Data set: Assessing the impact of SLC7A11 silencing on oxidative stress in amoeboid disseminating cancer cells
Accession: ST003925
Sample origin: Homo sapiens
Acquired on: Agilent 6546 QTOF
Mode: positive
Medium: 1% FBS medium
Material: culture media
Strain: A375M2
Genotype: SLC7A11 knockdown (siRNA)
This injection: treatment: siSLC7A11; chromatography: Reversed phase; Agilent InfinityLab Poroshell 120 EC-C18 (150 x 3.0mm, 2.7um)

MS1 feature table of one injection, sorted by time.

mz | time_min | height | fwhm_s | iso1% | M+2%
148.551 | 8.46 | 7.4e3 | 6 | - | -
419.187 | 8.46 | 7.4e3 | 6 | - | -
921.226 | 8.46 | 7.0e3 | 5 | - | -
361.969 | 8.46 | 6.5e3 | 7 | - | -
159.034 | 8.46 | 6.5e3 | 6 | - | -
294.105 | 8.46 | 5.7e3 | 8 | - | -
277.114 | 8.47 | 3.1e4 | 6 | - | -
255.132 | 8.47 | 1.6e4 | 6 | - | -
290.100 | 8.47 | 1.3e4 | 7 | 24 | -
618.105 | 8.47 | 1.3e4 | 6 | 20 | -
662.067 | 8.47 | 1.2e4 | 6 | 28 | -
678.032 | 8.47 | 1.1e4 | 8 | 24 | -
250.071 | 8.47 | 9.0e3 | 6 | - | -
313.102 | 8.47 | 8.7e3 | 6 | - | -
269.111 | 8.47 | 8.7e3 | 8 | - | -
853.992 | 8.47 | 8.5e3 | 8 | - | -
399.915 | 8.47 | 7.8e3 | 7 | - | -
363.114 | 8.47 | 7.4e3 | 11 | - | -
121.990 | 8.47 | 7.0e3 | 9 | - | -
267.096 | 8.47 | 7.0e3 | 6 | - | -
794.069 | 8.47 | 6.8e3 | 6 | - | -
628.022 | 8.47 | 6.1e3 | 7 | 123 | -
306.189 | 8.49 | 1.2e4 | 5 | - | -
275.108 | 8.51 | 1.5e4 | 6 | 16 | -
293.109 | 8.51 | 8.1e3 | 8 | - | -
476.202 | 8.51 | 6.0e3 | 5 | - | -
333.153 | 8.51 | 5.6e3 | 5 | - | -
209.090 | 8.52 | 3.8e4 | 36 | - | -
255.095 | 8.52 | 3.4e4 | 35 | 17 | -
118.927 | 8.52 | 7.3e3 | 40 | - | -
110.007 | 8.52 | 6.4e3 | 40 | - | -
469.004 | 8.54 | 1.5e4 | 35 | 15 | -
299.059 | 8.54 | 1.4e4 | 8 | - | -
156.064 | 8.54 | 8.3e3 | 37 | - | -
506.951 | 8.54 | 6.4e3 | 35 | - | -
644.968 | 8.54 | 5.7e3 | 9 | - | -
249.155 | 8.57 | 2.6e4 | 8 | 18 | -
180.928 | 8.59 | 1.5e4 | 40 | - | -
132.101 | 8.59 | 1.4e4 | 5 | - | -
130.064 | 8.59 | 8.3e3 | 6 | - | -
236.898 | 8.61 | 3.8e4 | 39 | - | -
124.074 | 8.61 | 2.8e4 | 4 | - | -
261.142 | 8.61 | 2.6e4 | 5 | 14 | -
198.939 | 8.61 | 1.8e4 | 40 | 20 | 22
122.070 | 8.61 | 1.5e4 | 11 | - | -
298.868 | 8.61 | 1.4e4 | 11 | - | -
410.167 | 8.61 | 1.3e4 | 5 | - | -
296.143 | 8.61 | 1.1e4 | 5 | - | -
109.942 | 8.61 | 1.0e4 | 36 | - | -
170.080 | 8.61 | 1.0e4 | 5 | - | -
106.064 | 8.61 | 9.9e3 | 4 | - | -
258.880 | 8.61 | 8.4e3 | 17 | - | -
374.902 | 8.61 | 8.4e3 | 44 | - | -
198.111 | 8.61 | 6.7e3 | 5 | - | -
244.116 | 8.61 | 6.6e3 | 5 | - | -
283.124 | 8.61 | 6.3e3 | 6 | - | -
184.074 | 8.62 | 2.9e4 | 4 | 11 | -
202.084 | 8.62 | 2.3e4 | 4 | - | -
412.859 | 8.62 | 2.0e4 | 19 | - | -
156.080 | 8.62 | 1.0e4 | 3 | - | -
304.884 | 8.62 | 6.0e3 | 12 | - | -
128.048 | 8.62 | 5.7e3 | 5 | - | -
252.863 | 8.67 | 1.2e4 | 8 | - | -
174.877 | 8.67 | 6.2e3 | 15 | - | -
152.054 | 8.69 | 2.2e4 | 10 | 17 | -
242.915 | 8.69 | 2.0e4 | 6 | - | -
202.923 | 8.69 | 1.4e4 | 13 | - | -
164.088 | 8.69 | 1.3e4 | 12 | - | -
613.013 | 8.69 | 1.2e4 | 5 | - | -
597.036 | 8.69 | 1.2e4 | 5 | - | -
150.039 | 8.69 | 1.2e4 | 11 | - | -
461.957 | 8.69 | 1.2e4 | 5 | - | -
246.024 | 8.69 | 1.0e4 | 12 | - | -
455.940 | 8.69 | 8.4e3 | 5 | - | -
418.877 | 8.69 | 8.2e3 | 7 | - | -
409.940 | 8.69 | 7.8e3 | 5 | - | -
456.824 | 8.69 | 7.5e3 | 14 | - | -
264.897 | 8.69 | 7.4e3 | 8 | - | -
399.987 | 8.69 | 7.3e3 | 6 | - | -
607.880 | 8.69 | 7.0e3 | 5 | - | -
378.005 | 8.69 | 6.9e3 | 6 | - | -
450.115 | 8.69 | 6.8e3 | 4 | - | -
764.948 | 8.69 | 6.6e3 | 7 | - | -
110.974 | 8.69 | 6.0e3 | 13 | - | -
523.928 | 8.69 | 5.8e3 | 4 | - | -
135.969 | 8.71 | 3.5e4 | 10 | - | -
109.012 | 8.71 | 3.2e4 | 8 | - | -
140.069 | 8.71 | 3.1e4 | 10 | - | -
529.061 | 8.71 | 2.7e4 | 7 | 20 | -
164.001 | 8.71 | 2.5e4 | 9 | - | -
276.019 | 8.71 | 2.3e4 | 5 | 27 | -
377.993 | 8.71 | 2.1e4 | 5 | 17 | -
337.134 | 8.71 | 2.0e4 | 4 | - | -
383.127 | 8.71 | 1.9e4 | 8 | - | -
166.016 | 8.71 | 1.8e4 | 9 | - | -
742.971 | 8.71 | 1.6e4 | 7 | 24 | -
120.011 | 8.71 | 1.5e4 | 10 | - | -
122.044 | 8.71 | 1.5e4 | 10 | - | -
569.932 | 8.71 | 1.5e4 | 7 | - | -
551.044 | 8.71 | 1.4e4 | 5 | - | -
358.003 | 8.71 | 1.4e4 | 5 | - | -
258.004 | 8.71 | 1.4e4 | 8 | - | -
310.018 | 8.71 | 1.3e4 | 5 | - | -
396.895 | 8.71 | 1.2e4 | 21 | - | -
591.914 | 8.71 | 1.2e4 | 6 | - | -
515.073 | 8.71 | 1.1e4 | 5 | - | -
585.898 | 8.71 | 1.1e4 | 11 | - | -
124.060 | 8.71 | 1.1e4 | 8 | - | -
122.027 | 8.71 | 1.0e4 | 11 | - | -
375.982 | 8.71 | 7.7e3 | 12 | - | -
136.006 | 8.71 | 7.2e3 | 8 | - | -
726.992 | 8.71 | 7.0e3 | 5 | 36 | -
613.896 | 8.71 | 7.0e3 | 6 | - | -
154.070 | 8.71 | 5.6e3 | 6 | - | -
547.952 | 8.72 | 2.1e4 | 7 | - | -
169.065 | 8.72 | 1.8e4 | 8 | 28 | -
430.148 | 8.72 | 1.6e4 | 5 | - | -
152.037 | 8.72 | 1.4e4 | 9 | - | -
100.027 | 8.72 | 1.3e4 | 12 | - | -
198.060 | 8.72 | 1.3e4 | 9 | - | -
212.075 | 8.72 | 1.3e4 | 7 | 21 | 23
200.019 | 8.72 | 7.4e3 | 9 | - | -
138.022 | 8.72 | 7.1e3 | 12 | - | -
387.961 | 8.72 | 6.9e3 | 12 | - | -
462.967 | 8.72 | 6.4e3 | 10 | - | -
394.107 | 8.72 | 6.2e3 | 6 | - | -
181.074 | 8.74 | 4.0e4 | 12 | - | -
771.097 | 8.74 | 1.4e4 | 8 | 36 | -
338.001 | 8.74 | 9.4e3 | 11 | - | -
755.119 | 8.74 | 8.0e3 | 8 | 51 | 33
179.050 | 8.74 | 7.6e3 | 7 | - | -
384.137 | 8.76 | 4.0e4 | 8 | 34 | 25
122.070 | 8.76 | 2.6e4 | 6 | - | -
562.089 | 8.76 | 1.4e4 | 8 | 30 | -
598.054 | 8.76 | 1.0e4 | 9 | 32 | -
614.024 | 8.76 | 1.0e4 | 9 | 28 | -
353.099 | 8.76 | 7.4e3 | 11 | - | -
123.078 | 8.76 | 7.2e3 | 8 | - | -
253.110 | 8.76 | 6.8e3 | 6 | - | -
297.139 | 8.76 | 6.7e3 | 6 | - | -
475.129 | 8.76 | 6.6e3 | 7 | - | -
541.210 | 8.77 | 3.2e4 | 7 | 42 | 22
594.967 | 8.77 | 1.7e4 | 8 | 17 | -
127.065 | 8.77 | 1.5e4 | 11 | - | -
416.087 | 8.77 | 1.1e4 | 7 | 29 | -
440.984 | 8.77 | 9.1e3 | 9 | - | -
374.910 | 8.77 | 8.6e3 | 10 | - | -
114.033 | 8.77 | 7.8e3 | 12 | - | -
557.188 | 8.79 | 3.2e4 | 7 | 28 | 7
576.078 | 8.79 | 3.0e4 | 8 | 29 | -
623.093 | 8.79 | 2.0e4 | 6 | 28 | -
431.164 | 8.79 | 1.8e4 | 6 | 33 | -
1031.268 | 8.79 | 1.6e4 | 5 | 51 | -
635.241 | 8.79 | 1.5e4 | 5 | 56 | 26
588.226 | 8.79 | 1.1e4 | 6 | 52 | -
374.914 | 8.79 | 1.0e4 | 14 | - | -
160.084 | 8.79 | 9.6e3 | 9 | - | -
607.115 | 8.79 | 8.8e3 | 7 | 40 | 69
114.045 | 8.79 | 8.1e3 | 7 | - | -
403.028 | 8.79 | 7.9e3 | 7 | 29 | -
799.055 | 8.79 | 7.5e3 | 6 | - | -
827.181 | 8.79 | 6.8e3 | 4 | - | -
849.157 | 8.79 | 6.7e3 | 6 | 64 | -
557.019 | 8.79 | 6.1e3 | 5 | - | -
616.948 | 8.79 | 6.1e3 | 7 | - | -
141.056 | 8.81 | 3.7e4 | 7 | - | -
419.005 | 8.81 | 2.9e4 | 8 | 16 | -
103.053 | 8.81 | 2.5e4 | 8 | 11 | 8
140.048 | 8.81 | 2.0e4 | 7 | - | -
651.218 | 8.81 | 1.6e4 | 6 | 54 | -
447.131 | 8.81 | 1.4e4 | 6 | 30 | -
604.203 | 8.81 | 1.4e4 | 6 | 37 | -
243.051 | 8.81 | 1.3e4 | 7 | - | -
147.070 | 8.81 | 1.2e4 | 8 | - | -
102.045 | 8.81 | 1.0e4 | 6 | - | -
104.048 | 8.81 | 8.1e3 | 7 | - | -
821.033 | 8.81 | 7.4e3 | 7 | - | -
645.074 | 8.81 | 6.7e3 | 7 | - | -
425.021 | 8.81 | 6.4e3 | 7 | - | -
106.064 | 8.81 | 5.9e3 | 7 | - | -
101.038 | 8.81 | 5.6e3 | 5 | - | -
155.059 | 8.81 | 5.6e3 | 6 | - | -
261.142 | 8.82 | 2.8e4 | 8 | 16 | -
105.069 | 8.82 | 2.0e4 | 7 | - | -
105.044 | 8.82 | 1.3e4 | 6 | - | -
456.952 | 8.82 | 1.2e4 | 9 | 21 | -
295.127 | 8.82 | 9.5e3 | 6 | - | -
385.314 | 8.82 | 9.4e3 | 6 | 27 | -
145.091 | 8.82 | 8.2e3 | 7 | - | -
321.577 | 8.82 | 8.1e3 | 8 | 41 | -
283.124 | 8.82 | 7.8e3 | 8 | - | -
244.116 | 8.82 | 7.6e3 | 8 | - | -
122.035 | 8.82 | 7.0e3 | 7 | - | -
443.319 | 8.84 | 9.8e3 | 6 | - | -
958.394 | 8.84 | 9.2e3 | 5 | 113 | -
419.226 | 8.86 | 1.4e4 | 5 | - | -
234.109 | 8.86 | 7.2e3 | 6 | - | -
428.150 | 8.87 | 2.6e4 | 7 | 25 | -
319.134 | 8.87 | 8.1e3 | 10 | - | -
235.117 | 8.87 | 6.5e3 | 7 | - | -
